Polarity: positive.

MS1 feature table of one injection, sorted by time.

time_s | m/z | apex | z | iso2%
175 | 598.458 | 1.5e4 | - | -
175 | 717.945 | 1.4e4 | - | -
175 | 718.146 | 1.1e4 | - | -
175 | 513.248 | 7.2e3 | - | -
175 | 445.257 | 6.6e3 | - | -
175 | 718.345 | 6.0e3 | - | -
175 | 896.928 | 5.5e3 | 2 | -
175 | 525.288 | 5.4e3 | - | -
175 | 602.292 | 3.5e3 | - | -
175 | 626.829 | 2.6e3 | 2 | -
175 | 513.108 | 6.5e3 | - | -
175 | 598.789 | 6.1e3 | - | -
175 | 605.650 | 2.8e3 | - | -
175 | 423.258 | 2.7e3 | 2 | -
175 | 494.277 | 1.5e4 | 2 | -
175 | 577.299 | 1.3e4 | 1 | -
175 | 239.966 | 9.5e3 | - | -
175 | 329.853 | 9.0e3 | 3 | -
175 | 539.288 | 6.0e3 | 2 | -
175 | 308.126 | 5.6e3 | 2 | -
175 | 750.356 | 5.5e3 | - | -
175 | 625.467 | 5.1e3 | 3 | -
175 | 750.555 | 4.6e3 | - | -
175 | 750.758 | 4.2e3 | - | -
175 | 302.206 | 3.8e3 | - | -
175 | 380.220 | 2.8e3 | - | -
175 | 573.641 | 2.8e3 | 3 | -
176 | 625.631 | 4.9e3 | 3 | -
176 | 480.497 | 3.8e3 | 2 | -
176 | 603.993 | 3.1e3 | - | -
176 | 471.765 | 6.7e3 | - | -
176 | 705.392 | 5.0e3 | 2 | -
176 | 480.744 | 4.5e3 | - | -
176 | 705.891 | 4.3e3 | 2 | -
176 | 304.210 | 3.0e3 | - | -
176 | 617.302 | 2.7e3 | - | -
176 | 738.870 | 2.6e3 | - | -
176 | 495.776 | 2.6e3 | - | -
176 | 564.320 | 1.3e4 | 2 | -
176 | 837.390 | 3.9e3 | - | -
176 | 282.903 | 3.9e3 | - | -
176 | 462.972 | 3.4e3 | 2 | -
176 | 905.957 | 3.3e3 | 2 | -
176 | 640.327 | 3.1e3 | 3 | -
176 | 463.224 | 3.1e3 | - | -
176 | 419.720 | 3.0e3 | 2 | -
176 | 505.265 | 2.8e3 | - | -
177 | 474.974 | 1.5e4 | 2 | -
177 | 475.224 | 1.5e4 | - | -
177 | 443.873 | 5.3e3 | 3 | -
177 | 697.995 | 5.0e3 | 3 | -
177 | 547.762 | 4.2e3 | 2 | -
177 | 536.275 | 4.0e3 | 2 | -
177 | 806.178 | 3.1e3 | - | -
177 | 805.976 | 3.1e3 | - | -
177 | 616.959 | 3.0e3 | 3 | -
177 | 365.512 | 2.9e3 | 3 | -
177 | 645.611 | 2.9e3 | 3 | -
177 | 805.780 | 2.7e3 | - | -
177 | 632.964 | 1.2e4 | 3 | -
177 | 515.303 | 1.1e4 | 2 | -
177 | 698.157 | 8.4e3 | 3 | -
177 | 837.791 | 6.7e3 | - | -
177 | 837.591 | 6.3e3 | - | -
177 | 598.713 | 4.8e3 | - | -
177 | 413.222 | 4.3e3 | 3 | -
177 | 838.191 | 4.2e3 | - | -
177 | 435.192 | 3.6e3 | 2 | -
177 | 484.461 | 3.1e3 | 2 | -
177 | 371.665 | 2.8e3 | - | -
177 | 602.728 | 2.8e3 | - | -
177 | 672.149 | 2.6e3 | - | -
177 | 495.220 | 2.6e3 | 3 | -
177 | 484.716 | 2.6e3 | - | -
177 | 719.348 | 2.5e3 | 3 | -
177 | 441.269 | 9.8e3 | 2 | -
177 | 621.838 | 9.1e3 | 2 | -
177 | 648.333 | 8.8e3 | 3 | -
177 | 618.826 | 8.3e3 | 2 | -
177 | 475.475 | 7.4e3 | - | -
177 | 579.919 | 6.8e3 | 3 | -
177 | 837.989 | 6.3e3 | - | -
177 | 671.816 | 4.9e3 | 2 | -
177 | 448.210 | 4.7e3 | 3 | -
177 | 629.821 | 4.2e3 | 2 | -
177 | 343.538 | 3.3e3 | 3 | -
177 | 602.529 | 3.2e3 | - | -
177 | 661.820 | 3.1e3 | - | -
177 | 653.330 | 2.8e3 | 2 | -
178 | 503.764 | 1.5e4 | 2 | -
178 | 598.856 | 3.6e3 | - | -
178 | 671.983 | 3.4e3 | 3 | -
178 | 571.332 | 2.6e3 | - | -
178 | 806.378 | 2.5e3 | - | -
178 | 239.969 | 1.0e4 | - | -
178 | 803.320 | 3.3e3 | 2 | -
178 | 585.812 | 5.8e3 | - | -
178 | 384.208 | 4.1e3 | 3 | -
178 | 586.305 | 4.0e3 | 2 | -
178 | 569.311 | 3.4e3 | - | -
178 | 564.358 | 8.8e3 | - | -
178 | 609.520 | 7.9e3 | - | -
178 | 322.722 | 4.9e3 | 2 | -
178 | 616.709 | 4.6e3 | - | -
178 | 606.848 | 3.3e3 | 2 | -
178 | 770.378 | 2.8e3 | 2 | -
178 | 500.289 | 2.8e3 | 2 | -
178 | 644.440 | 2.5e3 | - | -
179 | 609.319 | 1.3e4 | - | -
179 | 574.808 | 1.3e4 | 2 | -
179 | 760.894 | 1.1e4 | 2 | -
179 | 608.915 | 8.5e3 | 1 | -
179 | 276.126 | 4.9e3 | - | -
179 | 770.631 | 4.3e3 | 2 | -
179 | 609.720 | 3.8e3 | - | -
179 | 616.909 | 3.6e3 | - | -
179 | 616.508 | 2.8e3 | - | -
179 | 617.838 | 2.7e3 | 2 | -
179 | 780.116 | 2.7e3 | 2 | -
179 | 628.335 | 1.5e4 | - | -
179 | 652.690 | 1.3e4 | 3 | -
179 | 239.966 | 9.7e3 | - | -
179 | 628.082 | 9.4e3 | 2 | -
179 | 837.103 | 6.8e3 | 3 | -
179 | 169.046 | 6.7e3 | - | -
179 | 628.835 | 4.9e3 | - | -
179 | 637.821 | 4.8e3 | 2 | -
179 | 780.374 | 3.4e3 | 2 | -
179 | 543.349 | 3.4e3 | - | -
179 | 641.636 | 3.2e3 | 3 | -
179 | 662.900 | 3.2e3 | - | -
179 | 624.616 | 3.0e3 | 3 | -
179 | 301.075 | 2.9e3 | - | -
179 | 665.340 | 2.8e3 | 3 | -
180 | 611.969 | 1.5e4 | 3 | -
180 | 459.982 | 6.6e3 | - | -
180 | 531.291 | 3.9e3 | 2 | -
180 | 637.569 | 3.4e3 | 2 | -
180 | 468.968 | 3.2e3 | - | -
180 | 618.090 | 2.5e3 | - | -
180 | 572.272 | 3.6e3 | - | -
180 | 183.185 | 2.7e3 | - | -
180 | 257.979 | 8.1e3 | - | -
180 | 381.849 | 4.1e3 | - | -
180 | 680.363 | 4.1e3 | 2 | -
180 | 828.980 | 3.5e3 | - | -
180 | 583.579 | 2.9e3 | - | -
181 | 265.223 | 1.4e4 | - | -
181 | 596.797 | 6.1e3 | 2 | -
181 | 583.329 | 4.2e3 | - | -
181 | 828.729 | 3.9e3 | - | -
181 | 280.099 | 7.8e3 | - | -
181 | 216.950 | 3.9e3 | - | -
181 | 809.432 | 1.4e4 | 2 | -
181 | 661.774 | 1.3e4 | 2 | -
181 | 552.608 | 8.3e3 | 3 | -
181 | 672.762 | 7.1e3 | 2 | -
181 | 699.721 | 4.7e3 | 1 | -
181 | 466.817 | 4.4e3 | 3 | -
181 | 691.737 | 4.3e3 | 2 | -
181 | 652.235 | 3.1e3 | - | -
181 | 507.770 | 2.9e3 | 2 | -
181 | 743.910 | 2.6e3 | - | -
181 | 414.708 | 2.5e3 | - | -
181 | 245.914 | 2.5e3 | - | -
182 | 955.390 | 1.1e4 | 2 | -
182 | 650.249 | 7.2e3 | - | -
182 | 496.278 | 5.7e3 | 3 | -
182 | 482.214 | 4.5e3 | 3 | -
182 | 821.931 | 4.1e3 | 2 | -
182 | 218.974 | 2.9e3 | - | -
182 | 863.445 | 2.8e3 | - | -
182 | 553.610 | 2.8e3 | 2 | -
182 | 650.913 | 2.7e3 | - | -
182 | 966.375 | 2.6e3 | 2 | -
182 | 543.801 | 1.5e4 | 2 | -
182 | 783.853 | 6.9e3 | 2 | -
182 | 608.385 | 5.9e3 | - | -
182 | 974.363 | 4.3e3 | 2 | -
182 | 652.025 | 3.8e3 | 3 | -
182 | 753.880 | 3.7e3 | - | -
182 | 753.704 | 3.3e3 | 3 | -
182 | 692.637 | 3.3e3 | - | -
182 | 617.321 | 3.2e3 | - | -
182 | 535.555 | 2.9e3 | 3 | -
182 | 754.199 | 2.6e3 | - | -
182 | 562.775 | 2.5e3 | 2 | -
182 | 375.520 | 2.5e3 | 3 | -
182 | 760.880 | 7.4e3 | 2 | -
182 | 409.532 | 5.4e3 | 3 | -
182 | 565.780 | 5.2e3 | - | -
182 | 627.799 | 4.2e3 | 2 | -
182 | 613.796 | 3.8e3 | 2 | -
182 | 498.228 | 3.7e3 | 3 | -
182 | 399.258 | 3.3e3 | - | -
182 | 616.805 | 3.2e3 | - | -
182 | 472.771 | 3.2e3 | 2 | -
182 | 501.941 | 2.6e3 | 3 | -
183 | 553.949 | 4.7e3 | - | -
183 | 753.869 | 4.6e3 | - | -
183 | 646.462 | 3.9e3 | - | -
183 | 646.318 | 3.3e3 | - | -
183 | 453.674 | 3.1e3 | 2 | -
183 | 520.242 | 3.0e3 | - | -
183 | 236.070 | 2.8e3 | - | -
183 | 565.271 | 4.4e3 | 1 | -
184 | 572.310 | 7.3e3 | 2 | -
184 | 457.258 | 5.4e3 | - | -
184 | 457.006 | 5.1e3 | 2 | -
184 | 633.326 | 2.8e3 | 2 | -
184 | 258.130 | 2.6e3 | - | -
184 | 546.291 | 1.3e4 | 1 | -
184 | 719.383 | 6.9e3 | 3 | -
184 | 540.543 | 5.5e3 | - | -
184 | 701.858 | 5.2e3 | 2 | -
185 | 741.538 | 3.6e3 | - | -
185 | 653.972 | 3.4e3 | 3 | -
185 | 740.733 | 3.0e3 | 1 | -
185 | 549.525 | 2.6e3 | - | -
185 | 741.140 | 6.1e3 | - | -
185 | 741.337 | 5.6e3 | - | -
185 | 740.939 | 5.4e3 | - | -
185 | 597.283 | 4.0e3 | - | -
185 | 282.907 | 3.8e3 | - | -
185 | 491.941 | 3.4e3 | 3 | -
185 | 746.103 | 3.0e3 | 2 | -
185 | 926.168 | 2.8e3 | - | -
185 | 530.748 | 2.7e3 | - | -
185 | 596.880 | 2.7e3 | - | -
185 | 746.349 | 2.6e3 | - | -
185 | 597.080 | 4.2e3 | - | -
185 | 722.120 | 4.2e3 | 2 | -
185 | 721.867 | 3.4e3 | 2 | -
185 | 481.230 | 3.2e3 | 3 | -
185 | 530.998 | 3.2e3 | 2 | -
185 | 301.076 | 2.9e3 | - | -
185 | 729.382 | 2.5e3 | - | -
185 | 556.989 | 1.3e4 | 3 | -
185 | 595.317 | 9.0e3 | 2 | -
185 | 652.410 | 4.0e3 | - | -
185 | 708.693 | 3.4e3 | 3 | -
185 | 729.119 | 3.2e3 | 2 | -
185 | 409.862 | 3.1e3 | - | -
185 | 569.640 | 3.0e3 | 3 | -
185 | 427.481 | 2.8e3 | - | -
185 | 427.732 | 2.7e3 | - | -
185 | 571.265 | 2.7e3 | - | -
185 | 486.286 | 2.6e3 | 2 | -
185 | 271.913 | 2.6e3 | - | -
186 | 834.977 | 3.2e3 | 1 | -
186 | 326.066 | 3.1e3 | - | -
186 | 145.002 | 2.9e3 | - | -
186 | 744.045 | 4.4e3 | 3 | -
186 | 241.999 | 2.6e3 | - | -
186 | 443.008 | 4.4e3 | - | -
187 | 803.368 | 9.0e3 | 2 | -
187 | 536.569 | 7.6e3 | 3 | -
187 | 643.096 | 7.5e3 | - | -
187 | 642.898 | 7.5e3 | - | -
187 | 539.298 | 5.7e3 | 3 | -
187 | 643.298 | 5.4e3 | - | -
187 | 803.116 | 5.3e3 | 2 | -
187 | 442.758 | 5.0e3 | 2 | -
187 | 642.695 | 4.5e3 | 1 | -
187 | 657.388 | 3.9e3 | - | -
187 | 629.297 | 3.7e3 | 2 | -
187 | 643.498 | 3.5e3 | - | -
187 | 348.173 | 2.7e3 | - | -
187 | 726.339 | 1.1e4 | 2 | -
187 | 497.210 | 3.9e3 | 3 | -
187 | 402.680 | 3.3e3 | 2 | -
187 | 821.733 | 3.2e3 | 3 | -
187 | 402.931 | 3.0e3 | - | -
187 | 690.331 | 2.9e3 | 3 | -
187 | 686.824 | 2.7e3 | - | -
187 | 690.158 | 2.6e3 | 3 | -
187 | 675.348 | 3.8e3 | 2 | -
187 | 640.332 | 3.5e3 | 3 | -
187 | 642.701 | 3.4e3 | - | -
187 | 688.832 | 2.9e3 | 2 | -
187 | 552.305 | 2.7e3 | - | -
187 | 675.096 | 2.5e3 | 2 | -
188 | 489.732 | 4.0e3 | 2 | -
188 | 326.825 | 3.6e3 | - | -
188 | 585.843 | 2.9e3 | 2 | -
188 | 940.504 | 2.6e3 | - | -
188 | 790.199 | 3.2e3 | 3 | -
188 | 667.330 | 2.9e3 | - | -
188 | 497.725 | 2.9e3 | 2 | -
188 | 348.665 | 2.7e3 | - | -
188 | 649.320 | 2.6e3 | - | -
189 | 561.310 | 6.5e3 | 1 | -
189 | 948.032 | 2.7e3 | - | -
189 | 696.437 | 2.5e3 | - | -
189 | 717.343 | 1.4e4 | 2 | -
189 | 217.107 | 6.8e3 | - | -
189 | 491.212 | 4.2e3 | 3 | -
189 | 713.421 | 4.0e3 | - | -
189 | 301.069 | 2.9e3 | - | -
189 | 692.865 | 2.5e3 | 2 | -
189 | 229.139 | 1.1e4 | 1 | -
189 | 736.325 | 4.4e3 | 3 | -
189 | 173.081 | 3.3e3 | - | -
189 | 731.003 | 2.7e3 | 3 | -
190 | 610.916 | 1.4e4 | 3 | -
190 | 471.922 | 1.1e4 | 2 | -
190 | 723.676 | 1.0e4 | 3 | -
190 | 260.185 | 8.8e3 | - | -
190 | 623.565 | 8.6e3 | 3 | -
190 | 641.540 | 7.1e3 | 3 | -
190 | 543.261 | 6.7e3 | 2 | -
190 | 543.010 | 6.5e3 | 2 | -
190 | 718.689 | 6.4e3 | 3 | -
190 | 905.194 | 4.6e3 | 2 | -
190 | 953.818 | 4.6e3 | 2 | -
190 | 659.992 | 4.6e3 | 3 | -
190 | 621.567 | 4.5e3 | 1 | -
190 | 926.861 | 4.1e3 | 2 | -
190 | 621.979 | 4.0e3 | - | -
190 | 931.841 | 3.6e3 | 2 | -
190 | 961.805 | 3.6e3 | 2 | -
190 | 894.343 | 3.2e3 | - | -
190 | 468.425 | 2.9e3 | - | -
190 | 555.503 | 2.7e3 | - | -
190 | 968.915 | 2.7e3 | 2 | -
190 | 658.925 | 2.6e3 | - | -
190 | 610.921 | 1.4e4 | 3 | -
190 | 942.831 | 1.1e4 | 2 | -
190 | 472.171 | 1.1e4 | 2 | -
190 | 603.594 | 1.0e4 | 3 | -
190 | 934.844 | 9.7e3 | 2 | -
190 | 636.215 | 4.1e3 | 3 | -
190 | 467.928 | 4.0e3 | 2 | -
190 | 634.215 | 3.7e3 | 3 | -
190 | 468.176 | 3.4e3 | - | -
190 | 819.359 | 2.7e3 | - | -
190 | 555.250 | 2.7e3 | 2 | -
190 | 495.601 | 5.6e3 | 3 | -
190 | 609.305 | 4.3e3 | 2 | -
190 | 490.265 | 3.4e3 | - | -
190 | 204.105 | 3.0e3 | - | -
190 | 742.892 | 2.8e3 | 2 | -
190 | 528.510 | 2.5e3 | 2 | -
190 | 610.517 | 3.2e3 | - | -
191 | 610.722 | 2.7e3 | - | -
191 | 241.105 | 2.7e3 | - | -
191 | 763.147 | 2.6e3 | - | -
191 | 657.857 | 2.9e3 | - | -
191 | 521.806 | 8.8e3 | 2 | -
191 | 526.487 | 3.6e3 | - | -
191 | 863.609 | 3.0e3 | - | -
191 | 526.686 | 2.8e3 | - | -
191 | 526.289 | 2.5e3 | - | -
192 | 736.843 | 3.5e3 | - | -
192 | 554.019 | 3.2e3 | - | -
192 | 553.767 | 2.5e3 | 2 | -
192 | 726.850 | 1.1e4 | 2 | -
192 | 619.696 | 4.0e3 | - | -
192 | 736.585 | 3.8e3 | 2 | -
192 | 619.898 | 3.7e3 | - | -
192 | 271.916 | 2.7e3 | - | -
192 | 800.415 | 2.5e3 | 2 | -
192 | 774.369 | 2.5e3 | 2 | -
192 | 739.763 | 3.9e3 | 3 | -
192 | 740.439 | 3.7e3 | - | -
192 | 968.796 | 3.3e3 | 3 | -
192 | 551.803 | 2.5e3 | - | -
193 | 711.388 | 5.8e3 | 3 | -
193 | 503.996 | 4.5e3 | - | -
193 | 764.375 | 3.6e3 | 3 | -
193 | 683.305 | 3.6e3 | 3 | -
193 | 561.042 | 3.2e3 | 2 | -
193 | 747.715 | 3.1e3 | 3 | -
193 | 188.068 | 2.7e3 | - | -
193 | 757.052 | 2.7e3 | - | -
193 | 271.117 | 5.0e3 | - | -
193 | 854.614 | 4.9e3 | - | -
193 | 512.981 | 3.8e3 | - | -
193 | 512.731 | 3.5e3 | 2 | -
193 | 742.393 | 3.3e3 | 3 | -
193 | 757.397 | 2.9e3 | - | -
193 | 855.213 | 2.8e3 | - | -
193 | 750.059 | 2.7e3 | - | -
193 | 548.792 | 9.2e3 | 2 | -
193 | 619.343 | 7.2e3 | - | -
193 | 855.013 | 4.8e3 | - | -
193 | 497.720 | 3.7e3 | 2 | -
193 | 921.038 | 3.1e3 | - | -
194 | 854.807 | 6.1e3 | - | -
194 | 524.704 | 4.1e3 | - | -
194 | 655.627 | 3.8e3 | - | -
194 | 524.901 | 3.7e3 | - | -
194 | 921.238 | 2.9e3 | - | -
194 | 655.877 | 2.9e3 | - | -
194 | 855.205 | 2.8e3 | - | -
194 | 921.442 | 2.6e3 | - | -
194 | 565.801 | 8.5e3 | 2 | -
194 | 524.503 | 2.9e3 | - | -
194 | 525.105 | 2.5e3 | - | -
194 | 829.443 | 7.0e3 | 2 | -
